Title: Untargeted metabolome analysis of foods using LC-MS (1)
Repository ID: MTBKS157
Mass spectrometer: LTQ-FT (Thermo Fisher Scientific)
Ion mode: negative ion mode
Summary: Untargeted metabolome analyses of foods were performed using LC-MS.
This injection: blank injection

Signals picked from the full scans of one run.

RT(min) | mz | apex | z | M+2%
43.98 | 613.819 | 1.6e3 | - | -
44.05 | 460.371 | 6.0e2 | - | -
44.11 | 205.089 | 8.3e2 | - | -
44.17 | 613.830 | 1.6e3 | - | -
44.17 | 205.089 | 9.3e2 | - | -
44.30 | 552.466 | 7.3e2 | - | -
44.37 | 690.572 | 1.5e3 | - | -
44.37 | 613.843 | 1.5e3 | - | -
44.37 | 789.216 | 1.1e3 | - | -
44.37 | 552.460 | 1.1e3 | - | -
44.37 | 394.620 | 8.5e2 | - | -
44.37 | 424.973 | 8.3e2 | - | -
44.37 | 1104.894 | 5.3e2 | - | -
44.43 | 789.230 | 1.0e3 | - | -
44.43 | 502.234 | 6.5e2 | - | -
44.43 | 424.977 | 5.9e2 | - | -
44.49 | 394.630 | 6.0e2 | - | -
44.49 | 424.981 | 5.8e2 | - | -
44.49 | 920.765 | 5.4e2 | - | -
44.55 | 613.836 | 1.7e3 | - | -
44.55 | 424.968 | 9.4e2 | - | -
44.55 | 920.739 | 6.4e2 | - | -
44.68 | 690.543 | 1.3e3 | - | -
44.68 | 613.819 | 1.3e3 | - | -
44.73 | 789.206 | 1.2e3 | - | -
44.79 | 424.965 | 7.4e2 | - | -
44.92 | 613.828 | 1.5e3 | - | -
44.92 | 552.451 | 1.2e3 | - | -
44.92 | 460.381 | 7.0e2 | - | -
45.04 | 552.433 | 9.8e2 | - | -
45.04 | 424.948 | 5.8e2 | - | -
45.17 | 394.614 | 8.6e2 | - | -
45.17 | 920.743 | 6.2e2 | - | -
45.23 | 613.813 | 1.6e3 | - | -
45.23 | 424.953 | 9.5e2 | - | -
45.23 | 394.600 | 8.5e2 | - | -
45.23 | 460.365 | 6.6e2 | - | -
45.23 | 920.708 | 6.2e2 | - | -
45.23 | 1104.833 | 6.2e2 | - | -
45.23 | 225.061 | 5.2e2 | - | -
45.30 | 502.216 | 5.6e2 | - | -
45.47 | 613.825 | 1.5e3 | - | -
45.47 | 690.551 | 1.4e3 | - | -
45.47 | 424.964 | 8.1e2 | - | -
45.47 | 502.225 | 6.2e2 | - | -
45.54 | 1381.050 | 7.9e2 | - | -
45.79 | 394.619 | 7.3e2 | - | -
45.79 | 424.974 | 7.0e2 | - | -
45.85 | 690.572 | 1.3e3 | - | -
45.85 | 789.215 | 9.6e2 | - | -
45.85 | 552.460 | 7.3e2 | - | -
45.85 | 552.466 | 7.0e2 | - | -
45.91 | 514.319 | 6.8e2 | - | -
45.97 | 690.535 | 1.9e3 | - | -
45.97 | 613.811 | 1.9e3 | - | -
45.97 | 789.179 | 1.4e3 | - | -
45.97 | 424.949 | 1.1e3 | - | -
45.97 | 502.209 | 6.3e2 | - | -
45.97 | 368.294 | 5.3e2 | - | -
46.03 | 424.961 | 6.5e2 | - | -
46.16 | 552.443 | 1.2e3 | - | -
46.16 | 424.955 | 8.6e2 | - | -
46.16 | 1381.023 | 8.6e2 | - | -
46.16 | 460.371 | 6.2e2 | - | -
46.22 | 502.216 | 5.6e2 | - | -
46.40 | 613.791 | 1.0e3 | - | -
46.40 | 789.149 | 1.0e3 | - | -
46.40 | 424.938 | 6.9e2 | - | -
46.40 | 394.580 | 6.7e2 | - | -
46.46 | 690.500 | 1.6e3 | - | -
46.46 | 613.781 | 1.5e3 | - | -
46.46 | 552.406 | 9.4e2 | - | -
46.46 | 613.770 | 8.7e2 | - | -
46.46 | 1380.946 | 8.5e2 | - | -
46.46 | 394.585 | 7.2e2 | - | -
46.46 | 424.927 | 7.1e2 | - | -
46.46 | 920.656 | 6.6e2 | - | -
46.53 | 789.136 | 1.2e3 | - | -
46.53 | 394.575 | 7.2e2 | - | -
46.53 | 502.187 | 6.1e2 | - | -
46.53 | 460.342 | 5.2e2 | - | -
46.65 | 552.399 | 9.3e2 | - | -
46.65 | 460.336 | 5.6e2 | - | -
46.78 | 263.130 | 9.1e2 | - | -
46.84 | 261.115 | 6.6e2 | - | -
46.90 | 613.800 | 1.7e3 | - | -
46.90 | 690.521 | 1.7e3 | - | -
46.90 | 789.165 | 1.2e3 | - | -
46.90 | 552.417 | 1.1e3 | - | -
46.90 | 424.940 | 1.0e3 | - | -
46.90 | 394.588 | 9.6e2 | - | -
46.90 | 460.350 | 6.5e2 | - | -
46.96 | 1104.824 | 6.5e2 | - | -
47.02 | 613.812 | 1.7e3 | - | -
47.02 | 789.180 | 1.3e3 | - | -
47.02 | 552.428 | 1.0e3 | - | -
47.02 | 1381.002 | 9.4e2 | - | -
47.02 | 502.215 | 6.5e2 | - | -
47.09 | 424.948 | 7.7e2 | - | -
47.09 | 920.688 | 7.2e2 | - | -
